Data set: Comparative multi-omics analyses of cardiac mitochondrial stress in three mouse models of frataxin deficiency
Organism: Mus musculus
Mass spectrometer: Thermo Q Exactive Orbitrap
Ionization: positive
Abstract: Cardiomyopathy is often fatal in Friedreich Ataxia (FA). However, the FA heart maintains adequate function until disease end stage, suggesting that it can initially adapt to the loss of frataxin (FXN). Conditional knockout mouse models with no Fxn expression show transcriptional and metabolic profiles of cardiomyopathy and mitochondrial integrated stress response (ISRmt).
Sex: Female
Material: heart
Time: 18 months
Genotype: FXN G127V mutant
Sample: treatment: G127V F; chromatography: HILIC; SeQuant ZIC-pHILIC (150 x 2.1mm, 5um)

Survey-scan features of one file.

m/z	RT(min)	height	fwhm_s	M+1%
116.143	8.74	8.3e4	97	-
179.995	8.74	6.6e4	12	-
158.996	8.74	5.2e4	9	-
141.005	8.74	5.1e4	20	-
283.027	8.74	5.1e4	4	-
147.076	8.74	4.7e4	7	-
325.019	8.74	4.5e4	12	-
103.039	8.74	4.3e4	15	-
189.123	8.76	1.5e5	13	-
262.982	8.76	1.4e5	16	-
180.979	8.76	8.9e4	22	-
388.280	8.76	8.7e4	9	-
379.994	8.76	8.4e4	11	-
340.997	8.76	7.2e4	16	-
329.006	8.76	7.1e4	10	-
162.088	8.76	6.1e4	5	-
203.103	8.76	5.9e4	21	-
223.041	8.76	5.7e4	5	-
760.218	8.76	5.5e4	11	-
162.093	8.76	5.4e4	11	-
162.103	8.78	3.4e5	21	-
206.028	8.78	1.9e5	37	-
247.004	8.78	1.1e5	16	-
162.099	8.78	1.0e5	9	-
225.196	8.78	5.3e4	11	-
283.150	8.78	3.5e4	6	-
160.121	8.80	2.7e5	9	-
684.202	8.80	9.0e4	21	-
101.060	8.80	8.7e4	11	-
149.023	8.80	6.7e4	12	-
215.158	8.80	6.7e4	99	-
162.123	8.82	2.1e5	20	-
308.001	8.82	9.0e4	5	-
251.124	8.82	8.7e4	12	-
260.081	8.82	3.7e4	9	-
305.243	8.84	1.0e5	6	-
285.130	8.84	6.9e4	12	-
264.050	8.86	3.1e5	21	-
165.120	8.86	7.4e4	15	-
323.088	8.88	1.4e5	16	-
422.180	8.88	1.4e5	10	-
305.027	8.88	1.3e5	18	-
323.218	8.88	1.2e5	7	-
343.234	8.88	7.2e4	12	-
159.643	8.88	3.2e4	11	-
344.098	8.90	3.0e5	21	-
278.008	8.90	1.8e5	20	-
146.112	8.90	1.2e5	7	-
227.055	8.90	1.1e5	6	-
119.061	8.90	6.9e4	5	-
102.034	8.90	3.5e4	12	-
212.128	8.92	1.6e5	10	-
233.167	8.95	3.8e5	9	-
245.180	8.95	3.0e5	6	-
270.202	8.95	1.9e5	6	-
232.170	8.95	1.2e5	7	-
446.198	8.95	9.5e4	10	-
378.038	8.95	4.5e4	18	-
90.055	8.97	4.4e5	236	-
136.076	8.97	1.9e5	18	-
165.054	8.97	1.8e5	15	-
122.109	8.97	1.3e5	5	-
95.024	8.97	9.7e4	7	-
327.008	8.97	8.8e4	28	-
404.119	8.97	4.6e4	12	-
104.112	8.99	2.1e5	12	-
327.143	8.99	1.0e5	10	-
279.093	8.99	8.9e4	9	-
324.034	8.99	8.8e4	13	-
280.982	8.99	8.8e4	9	-
460.042	8.99	8.5e4	15	-
245.098	9.01	4.5e5	18	-
262.079	9.01	2.8e5	20	-
154.005	9.01	2.1e5	31	-
462.176	9.01	1.5e5	9	-
283.058	9.01	1.0e5	9	-
318.082	9.01	5.0e4	9	-
229.028	9.01	3.6e4	9	-
122.073	9.03	4.4e5	18	-
205.072	9.03	2.5e5	21	-
319.076	9.03	1.9e5	15	-
379.070	9.03	1.1e5	13	-
384.043	9.03	1.1e5	20	-
286.075	9.03	1.1e5	11	-
121.755	9.03	9.2e4	13	-
384.055	9.03	8.5e4	12	-
98.060	9.03	8.4e4	10	-
186.185	9.03	7.8e4	54	-
442.066	9.03	3.8e4	6	-
196.097	9.05	2.1e5	16	-
423.115	9.05	1.8e5	11	-
499.112	9.05	1.4e5	13	-
568.421	9.05	1.1e5	15	-
339.187	9.05	8.9e4	9	-
684.202	9.05	8.8e4	21	-
483.135	9.05	8.7e4	15	-
400.020	9.05	7.3e4	9	-
420.332	9.05	4.6e4	15	-
345.116	9.05	3.5e4	7	-
291.191	9.07	3.6e5	10	-
228.051	9.07	1.3e5	18	-
218.114	9.07	1.3e5	9	-
439.091	9.07	1.3e5	11	-
139.087	9.07	1.1e5	27	-
201.087	9.07	8.8e4	21	-
84.081	9.07	8.7e4	9	-
248.036	9.07	4.8e4	12	-
223.053	9.07	4.6e4	25	-
411.095	9.07	3.8e4	13	-
444.065	9.07	3.7e4	29	-
144.063	9.09	4.5e5	18	-
304.175	9.09	3.3e5	9	-
280.070	9.09	3.1e5	22	-
129.066	9.09	2.0e5	17	-
124.024	9.09	1.9e5	147	-
267.122	9.09	1.8e5	16	-
174.128	9.09	1.6e5	22	-
164.067	9.09	1.5e5	24	-
363.092	9.09	1.3e5	17	-
267.113	9.09	1.2e5	15	-
244.094	9.09	1.2e5	7	-
122.409	9.09	1.2e5	15	-
135.055	9.09	1.1e5	12	-
242.081	9.09	1.1e5	9	-
87.044	9.09	1.1e5	12	-
276.155	9.09	1.1e5	6	-
259.013	9.09	1.0e5	11	-
248.170	9.09	9.6e4	49	-
140.038	9.09	9.4e4	13	-
151.087	9.09	9.4e4	49	-
200.059	9.09	9.0e4	7	-
201.055	9.09	8.9e4	17	-
116.107	9.09	8.6e4	53	-
173.092	9.09	8.5e4	18	-
181.015	9.09	4.0e4	44	-
180.045	9.11	4.1e5	28	-
137.071	9.11	1.7e5	53	-
73.052	9.11	1.5e5	7	-
144.982	9.11	1.4e5	12	-
104.073	9.11	1.2e5	9	-
205.155	9.11	9.7e4	12	-
169.080	9.11	8.4e4	53	-
218.102	9.11	8.2e4	17	-
201.124	9.11	8.0e4	11	-
263.081	9.11	6.5e4	10	-
273.123	9.13	4.2e5	21	-
407.101	9.13	2.8e5	12	-
369.154	9.13	2.5e5	11	-
391.123	9.13	1.4e5	10	-
110.060	9.13	1.2e5	25	-
149.060	9.13	1.1e5	13	-
339.018	9.13	1.0e5	13	-
224.088	9.13	9.2e4	27	-
127.086	9.13	8.8e4	40	-
118.065	9.13	8.2e4	17	-
120.056	9.13	8.0e4	45	-
301.101	9.13	7.4e4	5	-
183.025	9.13	7.1e4	7	-
172.170	9.13	5.8e4	51	-
106.075	9.13	5.7e4	9	-
218.139	9.13	5.2e4	43	-
289.096	9.13	3.8e4	9	-
139.018	9.15	4.5e5	75	-
244.129	9.15	1.7e5	11	-
86.060	9.15	1.6e5	56	-
255.091	9.15	1.1e5	11	-
227.223	9.15	1.0e5	47	-
225.030	9.15	9.1e4	16	-
152.082	9.15	8.8e4	34	-
167.082	9.15	7.9e4	59	-
315.158	9.15	7.8e4	9	-
164.071	9.15	6.7e4	55	-
368.030	9.15	6.5e4	7	-
145.134	9.15	6.2e4	25	-
100.039	9.15	6.0e4	15	-
264.093	9.15	5.5e4	11	-
105.068	9.15	3.2e4	15	-
148.078	9.17	3.3e5	25	-
214.091	9.17	2.5e5	15	-
194.085	9.17	2.2e5	13	-
332.170	9.17	1.4e5	9	-
248.149	9.17	1.2e5	44	-
286.027	9.17	9.4e4	12	-
260.124	9.17	9.2e4	12	-
270.049	9.17	9.1e4	14	-
121.040	9.17	8.1e4	15	-
190.107	9.17	7.4e4	39	-
244.112	9.17	7.4e4	10	-
117.102	9.17	7.0e4	38	-
187.108	9.17	6.6e4	48	-
308.009	9.17	5.3e4	6	-
117.074	9.17	4.9e4	9	-
163.050	9.17	4.9e4	43	-
423.168	9.19	1.3e5	10	-
272.126	9.19	1.3e5	15	-
100.112	9.19	1.2e5	46	-
293.113	9.19	1.2e5	19	-
149.071	9.19	1.0e5	81	-
270.148	9.19	7.3e4	11	-
186.088	9.19	7.0e4	14	-
